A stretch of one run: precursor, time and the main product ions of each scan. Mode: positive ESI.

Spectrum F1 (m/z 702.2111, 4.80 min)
(223.0625, 80)
(267.0006, 46)
(281.0514, 98)
(297.0822, 61)
(315.0928, 16)
(341.0187, 131)
(355.0695, 335)
(371.0998, 315)
(429.0881, 251)
(445.1199, 272)
(463.1224, 15)
(519.1440, 25)
(643.2938, 227)
(644.2908, 615)
(667.1727, 91)
(702.2101, 999)

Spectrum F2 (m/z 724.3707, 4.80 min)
(102.1287, 249)
(103.0884, 51)
(103.1317, 82)
(104.0720, 33)
(509.1841, 22)
(510.1843, 25)
(511.1906, 25)
(567.2687, 21)
(621.3127, 105)
(622.3109, 247)
(623.3132, 721)
(683.2305, 999)

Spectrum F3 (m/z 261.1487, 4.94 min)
(98.9767, 999)
(99.9794, 392)
(139.9978, 542)
(141.0066, 448)
(158.9998, 407)
(159.0217, 204)
(160.0432, 886)
(220.0144, 160)
(226.1870, 162)
(261.1524, 174)

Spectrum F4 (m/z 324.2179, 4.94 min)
(149.0219, 519)
(205.0838, 245)
(279.0941, 44)
(279.1577, 579)
(307.1634, 22)
(307.1843, 14)
(307.2566, 24)
(324.2170, 999)

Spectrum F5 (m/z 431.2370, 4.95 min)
(59.0658, 40)
(88.1141, 81)
(349.0063, 65)
(385.3423, 34)
(413.3261, 353)
(431.2400, 999)

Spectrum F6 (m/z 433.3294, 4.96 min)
(57.0718, 46)
(59.0680, 13)
(71.0867, 74)
(71.0958, 10)
(85.1023, 95)
(112.1083, 6)
(119.0818, 6)
(127.1486, 22)
(141.1674, 47)
(149.0219, 271)
(167.0348, 33)
(265.2516, 55)
(266.2603, 55)
(275.1589, 117)
(282.1425, 29)
(289.1824, 14)
(293.1691, 29)
(293.1827, 29)
(344.2881, 32)
(345.2989, 111)
(389.2546, 45)
(415.3572, 17)
(416.1972, 35)
(416.2194, 186)
(416.3650, 215)
(433.3348, 999)

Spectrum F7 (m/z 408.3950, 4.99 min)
(59.0629, 21)
(71.0872, 30)
(113.1331, 50)
(149.0224, 999)
(167.0325, 186)
(261.1464, 46)
(279.1585, 149)
(391.2841, 973)
(391.3623, 52)
(408.3947, 406)

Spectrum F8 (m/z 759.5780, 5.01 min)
(88.1162, 23)
(139.1201, 47)
(184.0744, 129)
(266.2582, 19)
(306.2780, 35)
(339.2857, 42)
(573.4879, 101)
(574.4875, 774)
(605.5402, 48)
(618.5191, 41)
(724.5359, 23)
(727.5596, 20)
(741.5616, 17)
(742.5301, 79)
(759.5673, 999)

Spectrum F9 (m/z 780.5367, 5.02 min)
(184.0728, 15)
(208.0060, 25)
(264.2701, 63)
(389.2892, 14)
(502.4719, 10)
(502.5029, 75)
(520.5065, 106)
(595.4462, 29)
(595.4703, 12)
(595.4893, 10)
(605.5366, 23)
(626.8922, 14)
(650.4362, 18)
(682.5206, 32)
(682.5601, 400)
(682.6114, 10)
(700.5669, 89)
(700.5981, 47)
(718.2148, 15)
(719.3065, 11)
(720.2807, 129)
(720.3237, 31)
(721.4647, 12)
(745.6086, 12)
(762.5143, 20)
(780.5289, 999)

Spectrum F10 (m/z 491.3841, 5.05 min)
(59.0633, 192)
(83.0844, 6)
(100.1136, 52)
(101.0645, 7)
(101.1091, 102)
(474.2804, 14)
(489.8096, 7)
(491.3856, 999)

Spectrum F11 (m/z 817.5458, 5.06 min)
(163.1105, 51)
(179.1056, 43)
(219.1731, 186)
(346.1752, 12)
(364.1865, 50)
(470.2273, 94)
(526.2900, 106)
(576.2646, 43)
(582.3490, 37)
(632.3336, 124)
(688.3911, 447)
(744.4570, 235)
(800.5174, 149)
(817.5466, 999)

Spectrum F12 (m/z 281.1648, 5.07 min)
(121.0282, 33)
(122.0335, 34)
(123.0340, 25)
(149.0230, 563)
(150.0268, 768)
(151.0282, 999)
(205.0859, 42)
(206.0886, 74)
(207.0929, 197)
(281.1651, 256)

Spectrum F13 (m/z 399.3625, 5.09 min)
(59.0635, 85)
(88.1144, 57)
(129.0548, 60)
(131.0894, 33)
(133.0646, 66)
(149.1337, 30)
(159.1160, 36)
(171.1188, 32)
(173.1316, 32)
(199.0730, 96)
(255.1970, 26)
(256.9608, 102)
(269.2379, 27)
(279.0648, 41)
(284.2977, 42)
(294.9898, 64)
(296.3006, 57)
(299.1650, 185)
(313.2835, 36)
(317.1163, 141)
(320.8727, 29)
(321.3235, 66)
(338.9676, 244)
(338.9861, 53)
(339.3135, 27)
(339.3290, 78)
(339.3448, 38)
(354.3732, 999)
(378.7525, 102)
(381.2902, 114)
(381.3286, 84)
(381.3490, 102)
(381.3713, 48)
(382.3687, 129)
(382.3922, 38)

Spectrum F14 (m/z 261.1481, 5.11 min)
(98.9746, 999)
(99.9729, 406)
(139.9996, 594)
(158.9943, 114)
(159.0240, 426)
(159.9978, 114)
(200.0583, 127)
(201.0564, 256)
(226.1851, 136)

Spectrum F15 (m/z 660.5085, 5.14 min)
(184.0740, 999)
(270.3117, 81)
(519.4191, 28)
(519.4361, 69)
(519.4584, 65)
(643.4014, 53)
(643.4359, 130)
(660.5070, 883)

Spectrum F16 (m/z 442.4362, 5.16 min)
(59.0620, 324)
(88.1111, 25)
(102.1243, 24)
(165.0852, 23)
(384.3082, 59)
(407.3956, 12)
(424.3986, 87)
(425.3124, 149)
(425.3599, 74)
(425.3890, 130)
(425.4156, 48)
(442.4354, 999)

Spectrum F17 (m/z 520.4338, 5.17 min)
(74.0973, 13)
(88.0797, 14)
(88.1124, 452)
(89.0642, 39)
(102.1250, 15)
(129.0947, 17)
(155.1191, 58)
(171.1404, 19)
(351.2802, 37)
(386.3126, 29)
(443.2842, 10)
(502.3697, 44)
(503.2849, 159)
(520.4326, 999)

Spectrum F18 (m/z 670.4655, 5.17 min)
(119.0852, 155)
(129.0542, 24)
(135.0812, 33)
(239.2320, 47)
(367.2958, 45)
(373.3448, 25)
(385.2939, 359)
(501.3524, 132)
(515.3197, 35)
(519.3679, 474)
(653.4517, 999)
(670.4732, 972)

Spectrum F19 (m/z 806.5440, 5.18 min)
(184.0724, 112)
(207.9987, 61)
(262.2536, 143)
(413.2551, 25)
(414.2858, 25)
(415.2689, 31)
(497.2721, 21)
(528.5145, 133)
(546.5242, 231)
(564.5162, 51)
(564.5458, 44)
(599.4882, 45)
(599.5161, 23)
(603.5358, 30)
(621.4705, 23)
(621.4811, 23)
(621.5249, 22)
(621.5448, 31)
(665.4584, 32)
(708.5739, 999)
(725.5231, 33)
(726.5522, 613)
(726.6138, 101)
(778.4957, 26)
(788.5146, 26)
(803.9131, 65)

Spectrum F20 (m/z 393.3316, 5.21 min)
(57.0742, 40)
(58.0744, 23)
(71.0878, 47)
(113.1315, 31)
(114.1398, 37)
(121.0274, 22)
(149.0231, 999)
(150.0265, 819)
(151.0272, 510)
(167.0330, 118)
(168.0361, 118)
(169.0380, 99)
(262.1592, 22)
(263.1522, 50)
(279.1547, 32)
(280.1602, 124)
(281.1667, 121)

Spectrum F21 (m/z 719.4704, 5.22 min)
(184.0729, 430)
(185.0736, 74)
(186.0753, 40)
(219.1739, 731)
(282.2658, 56)
(301.1417, 93)
(339.2913, 58)
(340.2938, 32)
(441.2940, 177)
(441.3218, 25)
(496.2589, 47)
(496.2814, 99)
(578.5190, 63)
(603.5406, 55)
(604.5406, 507)
(616.3918, 73)
(659.5327, 26)
(661.5168, 54)
(701.4713, 27)
(701.5297, 49)
(702.4438, 999)
(702.5175, 90)
(702.5558, 22)

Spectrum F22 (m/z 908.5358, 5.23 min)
(385.2665, 11)
(723.5305, 434)
(908.5306, 999)

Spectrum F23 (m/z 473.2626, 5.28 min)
(59.0624, 373)
(147.0208, 36)
(174.1478, 26)
(301.1466, 51)
(413.2658, 762)
(415.2610, 40)
(417.1442, 140)
(417.1652, 181)
(456.3668, 84)
(456.4008, 84)
(473.2587, 999)

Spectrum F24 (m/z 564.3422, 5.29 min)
(203.1439, 13)
(217.1604, 17)
(219.1724, 351)
(260.1629, 158)
(346.1752, 244)
(413.3142, 33)
(529.3883, 44)
(529.9026, 18)
(546.9266, 20)
(547.3328, 57)
(547.4053, 58)
(564.3412, 999)

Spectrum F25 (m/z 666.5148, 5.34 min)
(184.0749, 57)
(590.4465, 24)
(608.4642, 999)
(621.3423, 514)
(666.5220, 214)

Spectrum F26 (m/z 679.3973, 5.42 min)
(59.0625, 63)
(184.0728, 999)
(185.0758, 184)
(340.3553, 33)
(621.3441, 52)
(677.3427, 26)

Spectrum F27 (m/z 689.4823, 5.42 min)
(59.0592, 76)
(59.0684, 76)
(133.0906, 51)
(149.0176, 214)
(184.0729, 999)
(282.2763, 165)
(393.2832, 65)
(411.2744, 133)
(457.3981, 47)
(503.3118, 221)
(514.4111, 149)
(517.3989, 398)
(572.3430, 105)
(572.3835, 209)
(574.5039, 420)
(591.4923, 53)
(621.3144, 164)
(621.3450, 218)
(631.4266, 330)
(672.5153, 426)
(678.5038, 57)
(678.5295, 171)

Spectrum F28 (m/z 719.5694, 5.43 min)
(184.0733, 999)
(282.2792, 422)
(283.2843, 335)
(308.2937, 135)
(309.3000, 135)
(311.2545, 37)
(340.2935, 36)
(441.2855, 41)
(576.5117, 56)
(578.5182, 107)
(604.5369, 584)
(701.5284, 79)
(702.4932, 48)
(717.2504, 58)

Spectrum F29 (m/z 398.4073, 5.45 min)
(59.0623, 460)
(67.0560, 71)
(88.1162, 61)
(123.1154, 72)
(184.0704, 29)
(340.3527, 999)
(353.3648, 244)
(363.2374, 165)
(363.3679, 124)
(381.3294, 169)
(381.3523, 63)
(381.3743, 105)

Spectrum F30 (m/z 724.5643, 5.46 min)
(540.4799, 88)
(541.4775, 567)
(664.4645, 113)
(665.4695, 999)

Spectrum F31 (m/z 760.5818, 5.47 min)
(184.0726, 119)
(575.5033, 955)
(702.5623, 26)
(760.5762, 999)

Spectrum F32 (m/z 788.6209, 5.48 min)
(184.0731, 51)
(601.5189, 123)
(602.5183, 171)
(603.5263, 999)
(788.6135, 307)

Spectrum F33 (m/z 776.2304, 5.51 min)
(149.0445, 8)
(184.0705, 8)
(207.0313, 13)
(223.0636, 37)
(267.0015, 25)
(281.0516, 102)
(297.0795, 42)
(341.0168, 77)
(353.9406, 7)
(355.0677, 236)
(371.0995, 295)
(389.1166, 16)
(415.0328, 22)
(429.0878, 131)
(445.1180, 153)
(503.1082, 111)
(519.1437, 46)
(593.4487, 17)
(699.5441, 6)
(717.4462, 17)
(725.1552, 11)
(741.1905, 124)
(776.2304, 999)

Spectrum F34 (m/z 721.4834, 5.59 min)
(184.0723, 999)
(185.0744, 39)
(493.2780, 39)
(606.5531, 103)
(721.4768, 563)

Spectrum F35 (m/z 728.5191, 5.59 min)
(184.0732, 149)
(219.1750, 29)
(264.2678, 45)
(339.2823, 8)
(530.5304, 20)
(545.4476, 11)
(548.5377, 77)
(566.5456, 14)
(599.5001, 25)
(669.4238, 7)
(669.4440, 8)
(710.5921, 210)
(728.5227, 999)

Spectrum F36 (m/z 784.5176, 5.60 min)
(184.0728, 21)
(203.1450, 19)
(219.1740, 915)
(599.4973, 220)
(726.5095, 25)
(728.4743, 41)
(784.5177, 999)

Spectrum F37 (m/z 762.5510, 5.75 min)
(184.0736, 21)
(577.5170, 999)
(621.4869, 440)
(704.5239, 32)

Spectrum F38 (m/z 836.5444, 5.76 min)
(651.5333, 214)
(695.5031, 999)
(738.6152, 24)

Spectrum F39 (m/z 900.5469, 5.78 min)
(100.1172, 5)
(184.0687, 9)
(531.2239, 24)
(601.4778, 6)
(601.5215, 120)
(602.4968, 6)
(603.5364, 41)
(623.4921, 10)
(623.5204, 10)
(627.5449, 6)
(695.4856, 6)
(715.6724, 7)
(717.4813, 86)
(782.5578, 8)
(802.5767, 10)
(803.6189, 9)
(812.6061, 5)
(841.4543, 39)
(841.4869, 54)
(842.6223, 5)
(842.6776, 7)
(855.5596, 8)
(882.6998, 5)
(883.5474, 9)
(883.5621, 6)
(883.6046, 14)
(883.7401, 9)
(883.7722, 9)
(897.6350, 5)
(900.5509, 999)

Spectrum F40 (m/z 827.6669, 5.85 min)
(184.0723, 999)
(185.0726, 37)
(219.1723, 71)
(223.9712, 97)
(245.1951, 67)
(264.2723, 43)
(265.2700, 43)
(457.1986, 269)
(458.2064, 265)
(627.5465, 58)
(629.6130, 53)
(644.4771, 38)
(646.6168, 38)
(647.6140, 215)
(739.4581, 131)
(740.4583, 704)
(768.4695, 62)
(768.4957, 46)
(769.5508, 84)
(791.6453, 83)
(809.6589, 663)
(809.7302, 40)
(825.0313, 79)

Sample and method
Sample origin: Mus musculus
Sample: material: sciatic nerve; strain: C57BL/6; treatment: high-fat diet; time: 16 weeks of age
Data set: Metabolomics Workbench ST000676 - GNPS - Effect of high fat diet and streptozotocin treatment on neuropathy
